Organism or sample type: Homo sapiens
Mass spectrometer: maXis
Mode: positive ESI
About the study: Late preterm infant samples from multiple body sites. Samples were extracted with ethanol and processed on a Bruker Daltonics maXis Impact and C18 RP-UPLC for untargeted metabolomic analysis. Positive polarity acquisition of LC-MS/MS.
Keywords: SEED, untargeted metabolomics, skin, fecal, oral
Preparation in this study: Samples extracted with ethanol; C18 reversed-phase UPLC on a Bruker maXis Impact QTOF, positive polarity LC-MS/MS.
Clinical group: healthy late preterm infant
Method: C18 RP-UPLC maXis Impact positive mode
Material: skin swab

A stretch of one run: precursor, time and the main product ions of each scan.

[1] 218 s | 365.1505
105.039 : 95
149.066 : 161
156.141 : 72
183.157 : 64
243.114 : 77
257.118 : 77
347.188 : 75
349.208 : 164
363.193 : 120
365.150 : 999

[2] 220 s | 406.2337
89.064 : 263
105.040 : 142
133.090 : 197
149.066 : 165
183.079 : 91
207.065 : 108
215.032 : 97
233.084 : 285
257.057 : 89
282.090 : 104
381.211 : 87
403.226 : 164
403.726 : 268
406.233 : 999

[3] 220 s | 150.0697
77.042 : 162
95.053 : 246
105.039 : 999
106.043 : 82

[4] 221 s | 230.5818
77.042 : 53
95.054 : 107
105.038 : 999
106.041 : 81
149.066 : 613
150.069 : 70
160.998 : 150
163.035 : 64
179.010 : 331
197.021 : 565
198.023 : 64
215.032 : 875
216.035 : 76

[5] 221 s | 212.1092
77.042 : 52
95.054 : 86
105.039 : 999
106.042 : 100
149.066 : 595
150.070 : 78

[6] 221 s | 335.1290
105.038 : 638
145.023 : 69
149.066 : 166
160.998 : 82
163.035 : 168
179.010 : 180
181.046 : 121
197.021 : 344
207.063 : 136
215.032 : 517
225.074 : 81
230.080 : 999
267.066 : 304
285.077 : 459

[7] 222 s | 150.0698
77.042 : 170
95.054 : 245
105.040 : 999
106.043 : 77

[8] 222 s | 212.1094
77.043 : 53
95.054 : 92
105.039 : 999
106.042 : 107
149.066 : 593
150.070 : 76

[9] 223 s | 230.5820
77.042 : 61
95.054 : 118
105.039 : 942
106.042 : 113
149.067 : 601
150.070 : 83
160.999 : 177
163.036 : 67
179.010 : 345
181.046 : 44
197.021 : 636
198.024 : 48
215.032 : 999
216.037 : 85

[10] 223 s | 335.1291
105.038 : 680
145.024 : 81
149.067 : 176
160.999 : 82
163.035 : 181
179.010 : 197
181.046 : 120
197.021 : 341
207.063 : 120
215.032 : 554
225.075 : 77
230.080 : 999
267.066 : 322
285.077 : 457

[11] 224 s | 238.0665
77.041 : 79
95.054 : 69
105.016 : 58
105.039 : 999
105.071 : 52
106.041 : 48
132.980 : 58
149.067 : 286
150.991 : 633
151.993 : 74
169.002 : 308
179.003 : 49
195.020 : 80
212.995 : 164

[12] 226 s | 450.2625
89.064 : 40
105.038 : 56
133.092 : 58
144.083 : 39
149.066 : 88
166.098 : 33
177.119 : 38
230.078 : 44
233.087 : 27
277.112 : 37
447.255 : 234
447.755 : 167
448.256 : 78
450.262 : 999

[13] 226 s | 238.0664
95.056 : 128
105.038 : 999
106.042 : 68
149.064 : 304
150.991 : 628
151.995 : 56
163.037 : 62
163.081 : 57
169.003 : 363
177.003 : 65
195.017 : 60
197.022 : 82
212.992 : 203
215.030 : 111

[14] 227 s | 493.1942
151.047 : 75
181.057 : 52
215.032 : 69
267.065 : 86
283.097 : 175
285.076 : 130
301.108 : 999
302.113 : 148
303.042 : 66
319.120 : 275

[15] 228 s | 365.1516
95.056 : 95
105.040 : 111
149.065 : 110
195.105 : 100
197.018 : 110
215.028 : 106
243.111 : 98
251.136 : 651
267.067 : 145
285.078 : 140
293.148 : 256
349.212 : 657
363.192 : 241
365.151 : 999

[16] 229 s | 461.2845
87.048 : 105
89.064 : 731
102.072 : 190
133.091 : 999
144.083 : 149
166.097 : 113
177.120 : 520
221.144 : 143
233.087 : 593
234.092 : 106
249.129 : 124
251.136 : 141
251.170 : 340
289.107 : 151

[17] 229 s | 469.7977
89.063 : 347
133.091 : 999
144.083 : 201
166.099 : 184
177.120 : 362
218.106 : 210
233.086 : 313
240.123 : 216
251.088 : 130
261.118 : 743
262.135 : 171
275.087 : 143
467.277 : 750
468.277 : 171

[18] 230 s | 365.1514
105.040 : 110
179.010 : 200
197.019 : 237
215.032 : 407
229.082 : 92
247.090 : 96
251.136 : 999
265.155 : 83
267.066 : 100
285.077 : 106
293.147 : 153
349.216 : 588
363.191 : 198
365.152 : 799

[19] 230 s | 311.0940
92.054 : 138
105.039 : 51
108.049 : 340
149.065 : 145
154.068 : 98
155.076 : 72
156.018 : 418
156.084 : 999
157.021 : 42
157.086 : 67
173.065 : 76
218.032 : 71
245.114 : 125
311.094 : 204

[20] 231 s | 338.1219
93.074 : 265
105.038 : 559
149.068 : 272
163.033 : 201
179.013 : 310
197.021 : 613
215.034 : 854
231.108 : 253
233.082 : 220
267.064 : 350
285.072 : 381
305.141 : 206
336.201 : 772
338.122 : 999

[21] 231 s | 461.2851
89.064 : 85
105.038 : 59
133.092 : 180
177.118 : 67
215.033 : 74
233.088 : 999
234.087 : 118
249.156 : 271
250.159 : 56
251.138 : 82
251.171 : 99
267.065 : 56
285.077 : 59
301.105 : 69

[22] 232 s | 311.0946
92.054 : 164
108.049 : 380
127.056 : 42
149.066 : 88
154.068 : 107
155.075 : 82
156.018 : 397
156.084 : 999
157.085 : 57
173.066 : 88
218.033 : 71
230.090 : 42
245.113 : 120
311.094 : 181

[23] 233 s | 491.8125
89.064 : 555
133.092 : 999
144.084 : 405
166.101 : 175
177.121 : 495
215.032 : 293
233.089 : 299
267.065 : 339
279.169 : 227
281.144 : 183
281.184 : 261
285.076 : 335
301.108 : 397
489.285 : 347

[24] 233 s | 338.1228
105.038 : 227
149.068 : 152
149.104 : 165
161.001 : 166
163.031 : 176
179.010 : 470
197.021 : 595
215.032 : 999
285.069 : 166
285.110 : 157
311.097 : 163
335.192 : 248
336.199 : 585
338.121 : 502

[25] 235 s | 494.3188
73.032 : 184
80.058 : 208
89.064 : 760
102.073 : 199
124.085 : 320
133.092 : 999
177.121 : 289
197.019 : 201
233.085 : 376
267.066 : 324
285.077 : 482
303.046 : 311
491.286 : 448
491.783 : 270

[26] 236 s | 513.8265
80.058 : 131
89.064 : 658
102.071 : 210
124.086 : 191
131.078 : 112
133.092 : 995
146.100 : 107
177.120 : 247
193.169 : 118
211.177 : 113
233.088 : 188
303.128 : 117
305.149 : 999
306.153 : 168

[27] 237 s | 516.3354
73.032 : 126
89.064 : 672
102.072 : 217
124.087 : 289
133.091 : 999
144.083 : 108
177.120 : 230
193.168 : 152
211.178 : 111
233.089 : 118
305.150 : 974
306.150 : 238
513.298 : 273
513.799 : 177

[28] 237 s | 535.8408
89.063 : 446
102.075 : 95
133.092 : 999
144.083 : 395
166.098 : 233
177.120 : 520
188.113 : 105
221.149 : 146
233.086 : 119
277.114 : 178
325.141 : 396
337.122 : 159
347.179 : 109
533.318 : 119

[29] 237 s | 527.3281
80.059 : 125
89.064 : 657
102.071 : 128
124.087 : 156
131.077 : 129
133.092 : 999
134.096 : 82
144.084 : 143
146.101 : 110
166.098 : 85
177.122 : 573
181.056 : 142
221.146 : 148
525.308 : 139

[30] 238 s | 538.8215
89.064 : 77
133.091 : 181
144.085 : 107
166.097 : 51
177.120 : 83
277.112 : 43
325.143 : 44
326.149 : 35
337.120 : 84
535.304 : 40
535.814 : 117
536.308 : 76
537.320 : 76
538.821 : 999

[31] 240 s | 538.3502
73.031 : 184
80.059 : 288
89.065 : 841
102.071 : 221
124.087 : 381
133.093 : 999
146.100 : 201
155.106 : 209
177.121 : 336
243.102 : 199
261.112 : 477
325.141 : 290
337.122 : 449
535.314 : 574

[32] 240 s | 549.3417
89.064 : 59
133.093 : 70
233.089 : 133
337.120 : 999
338.124 : 205

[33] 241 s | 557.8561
89.064 : 646
102.074 : 158
124.086 : 251
133.092 : 999
144.083 : 323
155.105 : 165
166.096 : 229
177.121 : 552
221.149 : 175
259.097 : 193
277.112 : 296
349.178 : 127
349.212 : 181
555.218 : 171

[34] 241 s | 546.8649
133.092 : 97
177.121 : 43
233.090 : 171
337.120 : 999
338.123 : 178

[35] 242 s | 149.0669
77.042 : 158
95.054 : 319
105.039 : 999
106.043 : 74
149.067 : 134

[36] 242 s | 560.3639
89.063 : 476
102.073 : 232
124.087 : 216
133.092 : 999
177.120 : 287
217.131 : 110
233.089 : 135
249.158 : 145
337.121 : 540
338.126 : 100
349.175 : 117
349.220 : 101
557.325 : 358
557.829 : 213

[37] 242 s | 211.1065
95.053 : 109
105.039 : 999
106.044 : 48
149.067 : 697
150.071 : 48

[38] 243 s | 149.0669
77.043 : 182
95.053 : 365
105.040 : 999
106.044 : 116
149.068 : 272

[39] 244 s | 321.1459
95.089 : 79
105.043 : 73
105.077 : 108
123.089 : 86
133.110 : 88
136.999 : 71
215.034 : 135
233.088 : 94
241.089 : 79
276.212 : 71
305.183 : 187
319.127 : 138
319.166 : 86
321.147 : 999

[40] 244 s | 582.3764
80.058 : 154
89.064 : 364
102.073 : 141
124.087 : 185
133.092 : 999
146.100 : 103
155.108 : 111
177.121 : 432
181.055 : 104
265.151 : 120
267.169 : 340
337.122 : 259
579.346 : 178
579.837 : 99

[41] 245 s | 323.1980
101.066 : 35
109.072 : 34
131.056 : 35
131.093 : 31
149.065 : 31
149.103 : 37
163.083 : 26
195.057 : 28
221.130 : 24
277.115 : 34
305.189 : 54
321.146 : 152
321.176 : 103
323.199 : 999

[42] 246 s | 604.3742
87.049 : 118
89.064 : 692
102.073 : 287
124.086 : 319
133.093 : 999
144.083 : 181
146.101 : 113
155.108 : 193
177.119 : 388
221.152 : 113
289.122 : 129
337.122 : 242
365.151 : 212
601.352 : 118

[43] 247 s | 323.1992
125.102 : 37
133.109 : 51
193.128 : 34
221.131 : 84
227.105 : 35
235.084 : 46
249.154 : 53
305.191 : 81
307.204 : 48
321.148 : 124
321.179 : 94
323.199 : 999

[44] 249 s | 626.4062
89.064 : 46
133.093 : 121
177.122 : 42
337.122 : 62
479.019 : 51
541.028 : 95
559.044 : 49
622.061 : 49
623.059 : 999
624.065 : 310

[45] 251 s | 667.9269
89.063 : 515
102.073 : 231
124.087 : 179
133.092 : 999
144.084 : 394
146.101 : 201
155.106 : 169
166.100 : 399
175.104 : 167
177.123 : 733
323.195 : 195
337.120 : 195
351.233 : 367
665.369 : 212

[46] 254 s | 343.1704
97.070 : 59
105.038 : 999
106.042 : 54
111.085 : 50
133.104 : 56
135.089 : 48
145.070 : 117
149.066 : 61
163.083 : 908
164.087 : 55
165.099 : 61
175.152 : 56
181.058 : 135
215.032 : 58

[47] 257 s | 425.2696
105.039 : 45
125.099 : 35
134.988 : 30
152.999 : 49
162.989 : 41
165.101 : 34
180.998 : 77
207.079 : 27
247.098 : 37
289.114 : 33
307.166 : 31
367.154 : 39
423.253 : 306
425.270 : 999

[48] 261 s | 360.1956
105.038 : 749
119.091 : 76
123.086 : 50
125.063 : 56
141.095 : 50
149.066 : 49
157.111 : 45
163.083 : 999
164.082 : 60
175.113 : 49
177.100 : 54
215.034 : 81
261.197 : 58

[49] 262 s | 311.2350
95.088 : 108
105.038 : 329
107.090 : 127
121.107 : 89
123.089 : 130
125.063 : 106
125.103 : 76
145.107 : 78
147.124 : 63
149.066 : 999
149.102 : 108
165.135 : 73
175.155 : 61
193.168 : 66

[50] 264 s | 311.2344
97.070 : 58
105.037 : 492
107.089 : 83
109.107 : 52
121.108 : 68
123.085 : 131
125.065 : 75
125.101 : 61
127.115 : 55
135.087 : 52
135.123 : 52
147.125 : 65
149.066 : 999
149.101 : 76

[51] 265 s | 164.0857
77.042 : 136
95.053 : 252
105.040 : 999
106.041 : 62

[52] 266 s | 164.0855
77.043 : 202
95.053 : 280
105.040 : 999
106.043 : 81

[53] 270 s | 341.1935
105.038 : 999
109.109 : 106
131.007 : 278
149.017 : 371
163.082 : 914
167.029 : 202
213.124 : 157
215.034 : 132
229.081 : 94
247.099 : 95
251.105 : 122
269.117 : 298
271.132 : 110
287.127 : 314

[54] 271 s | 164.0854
77.042 : 137
95.053 : 251
105.039 : 999
106.042 : 69

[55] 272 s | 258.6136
95.053 : 52
105.038 : 999
106.041 : 96
160.997 : 75
163.081 : 395
164.086 : 55
179.009 : 183
197.020 : 366
215.032 : 547
216.035 : 44

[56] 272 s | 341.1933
105.038 : 999
130.991 : 95
131.008 : 198
137.102 : 107
149.018 : 275
163.082 : 988
167.031 : 184
209.035 : 134
213.122 : 140
215.033 : 205
222.128 : 127
269.116 : 179
271.134 : 166
287.126 : 286

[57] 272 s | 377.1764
105.038 : 218
163.082 : 40
179.009 : 105
191.069 : 63
197.020 : 149
209.077 : 51
215.031 : 274
258.111 : 999
295.097 : 159
313.107 : 198

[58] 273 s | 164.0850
77.042 : 143
95.053 : 276
105.039 : 999
106.042 : 73

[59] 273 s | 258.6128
105.038 : 999
106.041 : 106
160.998 : 85
163.081 : 443
164.086 : 48
179.009 : 240
197.019 : 357
211.036 : 42
215.031 : 640
216.036 : 74

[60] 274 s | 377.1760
105.038 : 256
160.997 : 73
179.009 : 138
191.067 : 89
197.020 : 289
197.091 : 116
206.098 : 54
209.077 : 115
215.030 : 409
258.111 : 999
259.113 : 46
295.096 : 236
313.108 : 211

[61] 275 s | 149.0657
77.041 : 139
95.053 : 173
105.039 : 999
106.050 : 44
149.065 : 130

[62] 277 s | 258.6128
105.038 : 999
106.041 : 103
160.998 : 127
163.082 : 394
164.086 : 64
179.009 : 358
191.066 : 53
197.020 : 601
198.023 : 49
215.031 : 977
216.034 : 92
233.041 : 54

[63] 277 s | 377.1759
105.037 : 182
145.076 : 74
160.997 : 76
179.008 : 165
191.066 : 79
197.020 : 357
197.091 : 219
206.096 : 104
209.076 : 91
215.031 : 520
258.111 : 999
277.086 : 78
295.097 : 435
313.108 : 266

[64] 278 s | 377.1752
105.037 : 139
145.075 : 83
160.998 : 100
179.008 : 187
191.066 : 90
197.020 : 375
197.091 : 234
206.095 : 131
209.077 : 139
215.031 : 643
258.110 : 999
295.096 : 473
296.099 : 82
313.106 : 250

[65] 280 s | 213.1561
77.042 : 81
79.057 : 116
81.073 : 228
91.058 : 227
93.073 : 176
95.052 : 147
95.090 : 98
105.038 : 999
105.075 : 106
106.042 : 71
107.090 : 178
131.091 : 158
133.106 : 68
149.065 : 460

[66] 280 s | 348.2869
81.073 : 417
109.106 : 794
125.099 : 530
133.106 : 448
135.122 : 425
149.138 : 920
155.113 : 779
173.123 : 747
195.145 : 871
247.095 : 423
269.115 : 786
277.226 : 763
287.128 : 999
333.186 : 437

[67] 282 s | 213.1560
77.042 : 58
79.057 : 136
81.073 : 133
91.056 : 125
93.075 : 124
95.053 : 132
95.089 : 84
105.038 : 999
105.074 : 98
106.043 : 95
107.088 : 117
131.088 : 89
149.065 : 459
150.067 : 120

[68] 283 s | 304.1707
105.038 : 214
160.995 : 169
179.007 : 392
191.066 : 164
197.018 : 590
209.076 : 167
215.029 : 999
229.083 : 165
231.099 : 218
243.097 : 115
247.094 : 346
269.115 : 428
287.124 : 466
295.096 : 158

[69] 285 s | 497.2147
117.073 : 45
175.118 : 52
259.102 : 601
260.105 : 85
261.117 : 999
262.120 : 100
317.144 : 50
377.168 : 132
437.191 : 188
438.194 : 49
497.214 : 201

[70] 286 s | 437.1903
175.118 : 90
235.140 : 157
317.145 : 49
377.168 : 141
435.174 : 999
435.247 : 59
435.284 : 63
437.187 : 75

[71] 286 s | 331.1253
105.036 : 280
149.065 : 999
150.067 : 104
331.126 : 259

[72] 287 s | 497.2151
117.073 : 53
175.117 : 62
259.102 : 999
260.104 : 134
261.118 : 755
262.119 : 106
317.145 : 56
377.168 : 103
437.190 : 180
438.193 : 57
497.212 : 197

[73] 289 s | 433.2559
97.104 : 265
107.089 : 122
125.101 : 588
135.084 : 121
149.064 : 316
153.098 : 112
171.107 : 322
175.116 : 230
189.117 : 565
227.134 : 919
235.139 : 324
245.145 : 999
246.147 : 188
415.243 : 151

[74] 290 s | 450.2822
97.105 : 145
105.036 : 113
125.098 : 430
149.064 : 147
171.104 : 195
189.116 : 318
227.134 : 999
228.138 : 103
245.145 : 628
246.149 : 120
333.178 : 142
397.233 : 239
415.243 : 363
447.249 : 205

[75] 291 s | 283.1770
107.052 : 999
108.055 : 70
133.069 : 133
147.085 : 129

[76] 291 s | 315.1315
105.036 : 336
149.064 : 999
150.068 : 101
153.074 : 101
181.071 : 54
209.065 : 381
210.068 : 57
253.092 : 91

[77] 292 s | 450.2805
97.104 : 81
125.100 : 336
153.094 : 71
171.106 : 257
189.118 : 323
227.134 : 999
228.137 : 154
245.145 : 624
246.148 : 82
397.231 : 221
398.232 : 52
415.245 : 324
416.250 : 67
447.246 : 69

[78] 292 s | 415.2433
83.088 : 232
97.103 : 476
107.088 : 196
111.083 : 101
125.099 : 999
135.085 : 124
143.112 : 93
153.096 : 95
171.107 : 210
175.116 : 132
189.117 : 470
227.135 : 544
261.116 : 96
415.241 : 413

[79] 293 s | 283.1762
77.041 : 48
95.087 : 42
105.037 : 101
107.052 : 999
108.055 : 44
133.071 : 102
147.085 : 90
197.017 : 78
215.025 : 86

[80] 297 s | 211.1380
77.040 : 45
79.057 : 48
83.052 : 58
91.056 : 53
95.052 : 129
105.036 : 999
105.073 : 50
106.041 : 65
129.072 : 42
149.063 : 559
150.067 : 42

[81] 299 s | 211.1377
77.039 : 56
83.051 : 45
91.057 : 59
95.051 : 166
105.037 : 999
105.073 : 72
106.040 : 89
149.062 : 515
150.067 : 67

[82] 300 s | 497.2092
143.091 : 43
175.115 : 46
259.098 : 55
261.115 : 999
262.117 : 94
317.142 : 56
377.164 : 50
437.189 : 163
497.211 : 139

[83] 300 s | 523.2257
117.073 : 123
143.088 : 83
159.122 : 76
201.131 : 188
223.116 : 77
283.142 : 107
343.158 : 135
403.182 : 327
463.203 : 794
464.209 : 156
520.320 : 94
521.311 : 162
521.349 : 195
523.226 : 999

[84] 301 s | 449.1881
105.036 : 27
109.108 : 18
149.063 : 26
149.102 : 21
163.076 : 26
193.125 : 21
227.134 : 23
233.081 : 25
261.115 : 17
285.118 : 21
333.100 : 140
334.107 : 25
447.248 : 58
449.187 : 999

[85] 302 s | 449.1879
125.099 : 20
149.066 : 22
149.100 : 15
171.105 : 17
189.115 : 29
227.134 : 22
233.081 : 15
241.150 : 21
245.146 : 31
333.102 : 259
334.104 : 52
447.247 : 40
447.280 : 28
449.187 : 999

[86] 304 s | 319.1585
105.043 : 38
131.088 : 38
149.063 : 122
150.066 : 114
197.118 : 213
215.025 : 39
319.158 : 999

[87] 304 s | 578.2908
143.088 : 266
159.121 : 143
183.120 : 102
201.131 : 357
261.115 : 493
261.153 : 145
262.117 : 107
337.112 : 999
338.115 : 333
365.142 : 182
403.179 : 114
463.201 : 188
523.225 : 305
575.330 : 73

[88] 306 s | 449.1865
105.034 : 130
125.098 : 43
139.112 : 47
149.027 : 280
149.063 : 999
150.066 : 96
227.133 : 46
229.074 : 48
241.149 : 94
259.158 : 49
327.146 : 48
333.103 : 40
447.247 : 42
449.187 : 526

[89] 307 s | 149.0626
77.041 : 137
95.052 : 288
105.037 : 999
106.040 : 82
149.063 : 165

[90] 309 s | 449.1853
105.037 : 78
125.097 : 48
149.024 : 220
149.062 : 778
150.064 : 56
163.080 : 51
227.131 : 92
229.071 : 207
241.147 : 56
327.147 : 137
337.027 : 107
393.087 : 73
447.249 : 107
449.186 : 999

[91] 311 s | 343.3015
105.035 : 212
163.079 : 240
183.178 : 63
240.236 : 999
241.240 : 146
